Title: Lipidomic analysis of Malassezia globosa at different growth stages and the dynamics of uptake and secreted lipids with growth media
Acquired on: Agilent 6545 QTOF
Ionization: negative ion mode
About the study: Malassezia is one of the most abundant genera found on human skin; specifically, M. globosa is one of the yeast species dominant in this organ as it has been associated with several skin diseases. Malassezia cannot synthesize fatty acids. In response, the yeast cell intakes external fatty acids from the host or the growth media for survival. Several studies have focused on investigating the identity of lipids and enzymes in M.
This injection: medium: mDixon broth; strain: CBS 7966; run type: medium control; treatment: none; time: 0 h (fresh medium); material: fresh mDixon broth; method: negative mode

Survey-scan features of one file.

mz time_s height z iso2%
312.172 1407 1.0e3 - -
558.316 1407 9.9e2 - -
461.331 1408 1.1e3 - -
339.328 1408 1.1e3 - -
157.013 1410 1.3e3 - -
102.005 1410 1.2e3 - -
516.324 1410 1.7e3 - -
104.997 1411 1.7e3 - -
128.002 1412 1.3e3 - -
175.003 1413 1.7e3 - -
415.323 1413 1.3e3 - -
513.328 1414 9.8e2 - -
116.928 1415 1.4e3 - -
517.323 1415 1.3e3 - -
500.312 1415 1.1e3 - -
543.317 1416 1.2e3 - -
572.312 1416 9.6e2 - -
415.322 1417 1.2e3 - -
157.014 1418 1.6e3 - -
557.369 1418 1.1e3 - -
573.309 1418 1.0e3 - -
559.316 1419 1.3e3 1 -
461.328 1419 1.0e3 - -
415.310 1419 1.9e3 - -
160.008 1420 1.1e3 - -
530.321 1420 1.4e3 - -
501.307 1421 1.5e3 - -
514.326 1421 2.4e3 - -
531.318 1422 2.0e3 - -
825.630 1422 9.8e2 - -
490.316 1423 1.1e3 - -
755.532 1424 1.0e3 - -
297.154 1424 1.0e3 - -
170.833 1424 9.8e2 - -
517.323 1424 1.4e3 - -
399.294 1426 1.1e3 - -
429.301 1426 1.6e3 1 -
372.067 1426 1.1e3 - -
187.003 1427 2.8e3 - -
186.007 1427 2.6e3 - -
